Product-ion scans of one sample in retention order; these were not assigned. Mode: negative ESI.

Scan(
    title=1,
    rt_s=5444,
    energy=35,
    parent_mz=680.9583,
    ms2=[(636.2189,100),(662.3441,96),(249.2165,78),(663.2726,68),(431.0226,61),(219.0260,45),(618.9171,45),(449.3448,44),(605.2756,36),(480.6999,33),(453.6544,30),(637.4428,30),(213.1104,27),(331.0945,27),(495.7117,25),(541.5432,24),(606.3845,21),(407.4474,20),(383.0104,20),(582.3379,20),(381.1267,18),(508.4598,18),(397.4168,17),(516.4816,16),(506.0604,16),(620.3293,16),(661.0063,16),(385.2297,15),(252.0864,15),(595.9659,15),(621.4822,15),(593.6780,15),(505.0663,13),(353.3834,12),(419.2758,12),(473.8161,11)]
)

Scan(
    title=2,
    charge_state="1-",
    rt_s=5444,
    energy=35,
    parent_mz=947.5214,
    ms2=[(905.0589,100),(868.7899,72),(904.3538,45),(753.6282,34),(409.3604,32),(632.5369,27),(886.3700,26),(736.2697,17),(894.6234,15)]
)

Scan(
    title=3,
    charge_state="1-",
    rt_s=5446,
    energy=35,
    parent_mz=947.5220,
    ms2=[(695.3731,100),(927.9866,88),(878.2761,80),(602.5732,76),(901.7970,60),(676.8115,54),(762.1421,51),(886.4456,48),(410.1479,43),(905.6006,38),(591.0850,35),(419.2885,30),(510.4211,22)]
)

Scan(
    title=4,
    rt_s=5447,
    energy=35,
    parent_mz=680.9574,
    ms2=[(637.3527,100),(662.5135,63),(663.5950,61),(449.1812,60),(281.0162,55),(621.9296,49),(331.1479,48),(606.2927,44),(618.4193,42),(381.1487,41),(405.4777,35),(431.3235,31),(577.4595,29),(636.3015,26),(597.1928,26),(505.1868,23),(578.7996,22),(272.0957,21),(219.0872,21),(605.3028,20),(213.0374,19),(249.3139,18),(321.3839,16),(253.2063,16),(645.7073,16),(493.9203,15),(576.1143,14),(407.2775,14),(403.4368,13),(549.4282,13),(335.1028,12),(377.2811,12),(607.1269,12),(644.1241,12),(521.3652,12),(584.5786,11)]
)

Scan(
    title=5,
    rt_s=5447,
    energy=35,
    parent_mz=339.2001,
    ms2=[(183.0297,100),(321.2521,40),(295.3226,20),(184.0778,8),(239.1295,6),(198.1444,5),(297.2476,5),(311.3402,4),(277.2518,4)]
)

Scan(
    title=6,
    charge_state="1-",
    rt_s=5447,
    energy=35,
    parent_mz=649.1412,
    ms2=[(606.3143,100),(631.3463,34),(605.0680,19),(632.3871,14),(365.1672,13),(403.3355,11),(551.5192,10),(618.6034,8),(543.5731,8),(573.6753,7),(560.3870,7),(620.7048,7),(587.7960,7),(557.7869,6),(563.3292,6),(589.7950,6),(574.2968,6),(613.3595,5),(363.3376,5),(547.3801,5),(569.5573,5),(591.6321,5),(633.4259,5),(434.3573,4),(221.2568,4)]
)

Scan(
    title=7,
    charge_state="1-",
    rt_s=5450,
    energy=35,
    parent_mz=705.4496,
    ms2=[(277.3430,100),(445.4855,31),(661.6219,16),(660.6056,11),(658.8300,9),(686.8522,9),(619.0663,8),(594.4093,7),(525.0536,7),(687.5264,6),(669.5248,6),(331.0955,5),(677.3763,4)]
)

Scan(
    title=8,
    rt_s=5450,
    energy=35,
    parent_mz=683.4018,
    ms2=[(277.2924,100),(449.2319,93),(431.2966,33),(255.3029,32),(253.1677,25),(423.4594,16),(445.1688,13),(421.3949,12),(646.7695,11),(637.5176,10),(664.7948,9),(608.5770,9),(665.4931,8),(666.2886,8),(295.1989,7),(450.4221,7),(416.9747,6),(623.5531,5),(528.8470,5),(495.4852,5),(480.8486,5),(240.8432,5),(538.2348,4),(411.3660,4),(446.9156,4)]
)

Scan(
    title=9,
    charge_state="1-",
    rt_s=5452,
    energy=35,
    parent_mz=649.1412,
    ms2=[(605.1790,100),(631.9335,12),(631.2366,5),(594.5969,5),(591.5538,4)]
)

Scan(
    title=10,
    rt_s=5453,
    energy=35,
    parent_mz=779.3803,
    ms2=[(735.3150,100),(503.2276,17),(267.1269,16),(485.2801,16),(249.2411,8),(761.6628,6)]
)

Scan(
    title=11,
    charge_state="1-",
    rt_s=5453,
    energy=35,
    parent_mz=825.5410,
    ms2=[(766.6122,100),(765.9942,40),(762.7642,6)]
)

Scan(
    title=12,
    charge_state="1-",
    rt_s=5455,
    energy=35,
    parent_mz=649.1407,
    ms2=[(605.3003,100),(631.2379,9),(604.1724,6),(561.2333,5),(603.1974,4),(591.5515,4)]
)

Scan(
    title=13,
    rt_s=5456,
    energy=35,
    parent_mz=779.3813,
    ms2=[(735.4197,100),(503.3221,17),(485.3024,14),(267.1862,13),(761.6549,9),(760.7435,9),(249.1919,7),(734.7854,6)]
)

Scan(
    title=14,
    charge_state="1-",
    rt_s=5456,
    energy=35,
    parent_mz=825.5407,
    ms2=[(766.3607,100),(790.4252,12),(780.3727,7),(808.3483,5)]
)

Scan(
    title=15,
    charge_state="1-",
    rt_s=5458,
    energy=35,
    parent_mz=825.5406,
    ms2=[(765.4427,100),(764.8303,7),(807.2332,6)]
)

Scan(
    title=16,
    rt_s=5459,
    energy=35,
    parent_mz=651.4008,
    ms2=[(215.1665,100),(255.2682,58),(607.2513,29),(453.2930,27),(489.2034,9),(632.9360,8),(395.0313,7),(631.0854,6),(614.2217,6),(590.3527,5),(591.3799,5),(633.6590,5)]
)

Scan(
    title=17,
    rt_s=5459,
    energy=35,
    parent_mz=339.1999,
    ms2=[(182.9803,100),(321.1363,39),(295.2849,23),(198.0136,12),(184.0757,12),(275.2574,6),(279.1949,6),(323.3205,6),(170.0550,5),(239.0265,4)]
)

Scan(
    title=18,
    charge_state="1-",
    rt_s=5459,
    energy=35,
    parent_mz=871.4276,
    ms2=[(825.3483,100),(357.2941,17),(853.5153,9),(398.2614,5),(575.4636,5)]
)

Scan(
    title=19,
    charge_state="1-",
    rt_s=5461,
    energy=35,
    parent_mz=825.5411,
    ms2=[(765.4016,100),(804.9564,5)]
)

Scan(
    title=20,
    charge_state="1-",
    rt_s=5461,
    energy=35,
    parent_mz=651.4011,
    ms2=[(215.1781,100),(255.2885,82),(453.2756,30),(607.3303,16),(631.0580,15),(633.4531,14),(615.4133,11),(591.8302,6),(609.3219,6),(355.1914,5),(413.3245,5),(586.9736,5),(441.4534,4)]
)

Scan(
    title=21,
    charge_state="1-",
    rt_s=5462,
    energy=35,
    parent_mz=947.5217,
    ms2=[(930.6544,100),(473.0873,36),(762.1299,34),(639.7390,32),(720.9872,30),(819.0828,28),(861.4775,26),(659.5280,20),(515.6539,20),(815.1360,18)]
)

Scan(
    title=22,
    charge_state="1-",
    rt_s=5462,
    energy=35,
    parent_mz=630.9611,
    ms2=[(331.1732,100),(318.9902,61),(613.2901,53),(587.5428,51),(585.2684,49),(430.9468,45),(268.9869,43),(563.1639,39),(381.0889,36),(447.4601,30),(218.9394,29),(414.9700,29),(512.6075,24),(481.1782,22),(602.5392,20),(573.5800,20),(368.7679,20),(282.0531,20),(281.2352,20),(393.2559,18),(461.3561,17),(438.7477,17),(554.0206,17),(496.8681,17),(590.8630,17),(459.2094,17),(503.4404,16),(325.9600,16),(200.0031,14),(570.3630,12),(584.4293,12),(251.0907,12),(571.7874,12),(553.1577,11),(583.7853,11),(592.1144,11)]
)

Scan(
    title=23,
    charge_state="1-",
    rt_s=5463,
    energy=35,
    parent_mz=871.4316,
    ms2=[(825.4104,100),(357.3063,16),(852.0564,11),(575.3261,10),(511.2456,5),(811.4244,5),(786.9223,5),(799.2576,5),(478.8862,4)]
)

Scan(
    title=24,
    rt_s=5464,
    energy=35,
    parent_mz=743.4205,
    ms2=[(507.2802,100),(277.2639,20),(279.2377,19),(255.2229,13),(665.2429,5),(412.2577,4),(483.2442,4)]
)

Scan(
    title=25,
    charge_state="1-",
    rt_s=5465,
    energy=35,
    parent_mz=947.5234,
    ms2=[(814.8307,100),(911.2195,70),(918.8804,65),(504.1813,41),(476.0001,41),(875.6528,37),(863.3914,32),(887.9435,32),(691.7845,30),(927.9566,30),(845.1675,26),(529.9323,26),(903.3764,26),(917.4445,21),(711.5594,20),(929.8900,19)]
)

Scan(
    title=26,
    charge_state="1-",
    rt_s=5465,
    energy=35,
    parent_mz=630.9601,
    ms2=[(563.3215,100),(612.7942,63),(587.3868,55),(381.1385,45),(331.1282,40),(431.0777,34),(219.0990,31),(199.0940,30),(368.9860,22),(564.4645,20),(572.2327,18),(571.3299,17),(447.1581,15),(585.2409,14),(459.4757,14),(319.0452,13),(279.1324,12),(281.2604,11),(603.3112,10),(613.4572,10),(544.3448,9),(559.3028,9),(382.0862,9),(557.3967,6),(319.9142,5),(512.1518,5),(566.0781,5),(567.6743,5),(371.3364,5),(268.8530,5),(275.2703,4),(548.3406,4),(407.2646,4),(448.1044,4)]
)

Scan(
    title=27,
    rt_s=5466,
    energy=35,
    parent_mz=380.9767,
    ms2=[(337.3636,100),(362.8988,27),(362.2401,20),(230.9338,17),(169.0619,14),(181.0207,13),(335.3098,11),(345.0553,10),(269.3002,10),(299.2384,9),(118.9481,9),(291.2572,8),(353.3221,8),(336.0740,7),(219.0756,7),(249.2781,7),(190.9891,6),(254.9372,6),(199.1914,6),(333.3733,6),(366.2949,6),(339.3867,5),(267.0108,5),(293.1694,4),(178.8668,4),(357.9807,4)]
)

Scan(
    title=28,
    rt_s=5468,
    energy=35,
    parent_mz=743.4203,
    ms2=[(507.2310,100),(279.2691,17),(277.3317,17),(255.1550,8),(483.1819,7),(665.3341,7),(415.3438,4)]
)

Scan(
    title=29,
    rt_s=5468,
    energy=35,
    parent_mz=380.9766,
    ms2=[(362.9281,100),(231.0161,60),(181.0387,47),(169.0393,41),(319.2934,40),(265.0673,27),(321.0090,24),(118.9080,21),(267.8885,19),(351.3233,17),(322.0251,16),(279.2388,14),(366.2641,14),(338.2185,13),(293.2124,12),(307.0738,11),(323.0107,10),(227.2204,9),(267.0594,9),(219.0183,9),(232.0195,8),(343.2651,8),(233.0156,7),(313.0492,7),(263.2331,7),(223.1285,7),(283.0942,5),(353.3322,5),(247.2822,4),(314.9840,4),(179.0948,4),(141.1113,4)]
)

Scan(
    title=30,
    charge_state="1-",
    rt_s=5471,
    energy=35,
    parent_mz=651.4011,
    ms2=[(215.1953,100),(255.2919,54),(216.1938,28),(637.5584,19),(591.8536,17),(453.2449,17),(634.5488,16),(606.4788,16),(454.5044,16),(633.6416,15),(592.7908,10),(572.6004,10),(566.2325,9),(436.2539,8),(589.7153,8),(495.8438,7),(590.7103,7),(341.3834,6),(584.9338,6),(559.7559,6),(594.0384,6),(544.7790,5),(452.4208,5),(422.3289,5),(491.3159,5),(564.7624,4),(423.3079,4)]
)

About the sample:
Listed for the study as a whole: Petroselinum crispum, blank sample
Mass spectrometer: LTQ-FT (Thermo Fisher Scientific)
Sample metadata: cultivar: Paramount; tissue: shoot; treatment: greenhouse grown, 15N labeled
Project: LC-MS analysis of parsley
Accession: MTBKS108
